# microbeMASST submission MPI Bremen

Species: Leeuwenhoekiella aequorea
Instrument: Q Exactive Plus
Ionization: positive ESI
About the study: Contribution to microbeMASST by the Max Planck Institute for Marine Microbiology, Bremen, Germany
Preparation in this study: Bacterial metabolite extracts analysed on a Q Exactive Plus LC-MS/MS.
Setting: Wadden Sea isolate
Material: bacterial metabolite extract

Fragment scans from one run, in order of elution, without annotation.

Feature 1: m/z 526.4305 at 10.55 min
VERY STRONG (70-100%): 453.3416 | STRONG (30-70%): 435.3313 | MEDIUM (10-30%): 74.0967 | WEAK (0-10%): 57.9428, 125.9226, 153.0375, 172.9555, 334.6713, 336.2267, 453.4055

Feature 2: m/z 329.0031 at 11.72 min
VERY STRONG (70-100%): 98.9841 | MEDIUM (10-30%): 174.9913 | WEAK (0-10%): 176.9886

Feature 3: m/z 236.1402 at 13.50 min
VERY STRONG (70-100%): 142.1219, 236.1402 | STRONG (30-70%): 136.0517 | WEAK (0-10%): 67.9157, 67.9190, 96.0210, 96.9182, 123.1165, 180.0779

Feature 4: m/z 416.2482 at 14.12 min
VERY STRONG (70-100%): 139.0417, 371.1902 | STRONG (30-70%): 74.0968, 121.0316 | MEDIUM (10-30%): 105.0366, 251.1669, 259.0660 | WEAK (0-10%): 67.9197, 103.0211, 165.0576

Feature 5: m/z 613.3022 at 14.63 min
VERY STRONG (70-100%): 375.1796 | STRONG (30-70%): 255.1552, 304.1302, 305.1378, 331.1539, 381.1354, 424.1517, 425.1619, 613.2999 | MEDIUM (10-30%): 261.1130

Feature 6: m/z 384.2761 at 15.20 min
VERY STRONG (70-100%): 227.0938, 339.2180 | MEDIUM (10-30%): 66.8970, 66.9010, 165.0575 | WEAK (0-10%): 74.0969, 112.1208, 121.0314, 183.8810, 277.1826

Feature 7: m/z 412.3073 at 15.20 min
VERY STRONG (70-100%): 74.0967 | MEDIUM (10-30%): 227.0939, 339.2178 | WEAK (0-10%): 67.9223, 133.0523, 156.9562, 165.0575, 196.1704, 349.0068

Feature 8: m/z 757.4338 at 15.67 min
VERY STRONG (70-100%): 431.2600, 757.4360 | STRONG (30-70%): 387.2332, 481.2429 | MEDIUM (10-30%): 66.9045, 393.1896, 437.2155, 475.2844, 480.2351, 525.2705

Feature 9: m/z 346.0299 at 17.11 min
VERY STRONG (70-100%): 91.0544, 254.2465 | STRONG (30-70%): 67.9268, 77.0155, 98.9844, 166.9550, 206.9045

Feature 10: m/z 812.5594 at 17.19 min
VERY STRONG (70-100%): 376.2574 | STRONG (30-70%): 184.0727 | MEDIUM (10-30%): 437.1715 | WEAK (0-10%): 180.7955, 221.8106, 316.2545, 453.9224, 584.5229, 627.4355, 750.4755

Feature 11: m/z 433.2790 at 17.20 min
VERY STRONG (70-100%): 58.0657, 376.2579 | MEDIUM (10-30%): 332.1951, 377.2612 | WEAK (0-10%): 57.0704, 240.8707, 248.1384, 314.1841, 397.6528, 402.0047

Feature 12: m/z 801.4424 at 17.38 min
VERY STRONG (70-100%): 475.2851, 525.2681 | STRONG (30-70%): 524.2595, 595.3100 | MEDIUM (10-30%): 66.9673, 523.2534, 644.2788, 645.2913 | WEAK (0-10%): 431.2602, 801.4411

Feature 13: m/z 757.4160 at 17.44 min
VERY STRONG (70-100%): 431.2598, 481.2422 | STRONG (30-70%): 480.2345, 551.2842 | MEDIUM (10-30%): 479.2255, 600.2586, 601.2671, 757.4138 | WEAK (0-10%): 155.0669, 387.2335

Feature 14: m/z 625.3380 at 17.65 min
VERY STRONG (70-100%): 299.1815, 349.1643, 419.2056 | STRONG (30-70%): 348.1560, 468.1805, 469.1880, 625.3386 | MEDIUM (10-30%): 347.1484 | WEAK (0-10%): 183.0986, 255.1554

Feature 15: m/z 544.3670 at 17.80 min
VERY STRONG (70-100%): 74.0968 | STRONG (30-70%): 471.2798 | MEDIUM (10-30%): 121.0316, 205.1249, 217.1613, 221.1198, 239.1301 | WEAK (0-10%): 139.0420, 277.1821, 353.1804

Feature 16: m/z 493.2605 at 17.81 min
VERY STRONG (70-100%): 299.1639, 493.2598 | STRONG (30-70%): 217.0860, 287.1280, 337.1094, 349.1461 | MEDIUM (10-30%): 336.1024 | WEAK (0-10%): 215.0703, 216.0776, 348.1388

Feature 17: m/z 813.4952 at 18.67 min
VERY STRONG (70-100%): 607.3637 | STRONG (30-70%): 657.3461 | MEDIUM (10-30%): 184.0731, 656.3370, 813.4961 | WEAK (0-10%): 66.9284, 66.9319, 271.1502, 475.2905, 563.3305

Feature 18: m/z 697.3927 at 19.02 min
VERY STRONG (70-100%): 491.2596 | STRONG (30-70%): 540.2352, 541.2423, 697.3928 | MEDIUM (10-30%): 66.9700 | WEAK (0-10%): 66.9663, 199.0725, 331.1483, 359.1814, 447.2336

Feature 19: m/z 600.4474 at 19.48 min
VERY STRONG (70-100%): 74.0967 | MEDIUM (10-30%): 277.1822, 332.2243 | WEAK (0-10%): 57.0703, 67.9386, 71.0859, 89.0600, 250.2524, 444.8252, 527.3571

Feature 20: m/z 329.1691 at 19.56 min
VERY STRONG (70-100%): 98.9842 | STRONG (30-70%): 329.1699 | MEDIUM (10-30%): 237.1952 | WEAK (0-10%): 116.9944, 174.9915, 176.9884, 250.2034, 251.2122, 283.1825

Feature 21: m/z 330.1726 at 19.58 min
VERY STRONG (70-100%): 330.1730 | STRONG (30-70%): 98.9842, 238.1985 | MEDIUM (10-30%): 284.1858 | WEAK (0-10%): 67.9380, 174.9913, 176.9880, 237.1966, 251.2066, 252.2146

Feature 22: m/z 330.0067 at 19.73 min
VERY STRONG (70-100%): 98.9842 | MEDIUM (10-30%): 238.1983 | WEAK (0-10%): 67.9408, 116.9942, 174.9916, 175.9952, 176.9889, 237.1949, 251.2058, 284.1855

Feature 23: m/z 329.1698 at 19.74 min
VERY STRONG (70-100%): 98.9841 | MEDIUM (10-30%): 237.1950, 329.1698 | WEAK (0-10%): 116.9946, 140.0099, 174.9915, 176.9882, 250.2032, 283.1823

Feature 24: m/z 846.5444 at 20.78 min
VERY STRONG (70-100%): 104.0706 | STRONG (30-70%): 289.2149 | MEDIUM (10-30%): 184.0730, 307.2256, 345.2410, 627.4949 | WEAK (0-10%): 165.1270, 261.2211, 645.5069, 830.9658

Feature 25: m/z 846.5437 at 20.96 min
VERY STRONG (70-100%): 104.0705 | STRONG (30-70%): 289.2148 | MEDIUM (10-30%): 184.0730, 307.2257, 345.2396, 627.4925 | WEAK (0-10%): 165.1258, 261.2192, 327.2308, 645.5047

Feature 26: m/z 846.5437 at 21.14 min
VERY STRONG (70-100%): 104.0705 | STRONG (30-70%): 289.2150 | MEDIUM (10-30%): 184.0726, 307.2251, 345.2406, 627.4934 | WEAK (0-10%): 81.0701, 261.2205, 363.2498, 645.5033

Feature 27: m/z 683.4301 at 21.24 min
VERY STRONG (70-100%): 642.4042 | MEDIUM (10-30%): 412.1805, 430.1914, 683.4207 | WEAK (0-10%): 67.9309, 67.9349, 265.1967, 388.1831, 448.2012, 537.4828

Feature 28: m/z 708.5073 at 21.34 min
VERY STRONG (70-100%): 495.2639, 551.3263 | STRONG (30-70%): 607.3884 | MEDIUM (10-30%): 663.4493 | WEAK (0-10%): 57.0705, 89.0597, 133.0855, 277.2157, 362.1906, 439.2025

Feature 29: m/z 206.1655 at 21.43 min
VERY STRONG (70-100%): 150.0260, 191.1422 | STRONG (30-70%): 149.0227 | WEAK (0-10%): 57.0704, 58.0738, 178.1219, 206.1658

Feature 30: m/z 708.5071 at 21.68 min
VERY STRONG (70-100%): 495.2639, 551.3265 | STRONG (30-70%): 607.3885 | MEDIUM (10-30%): 439.2003, 663.4503 | WEAK (0-10%): 57.0699, 89.0595, 133.0854, 362.1927
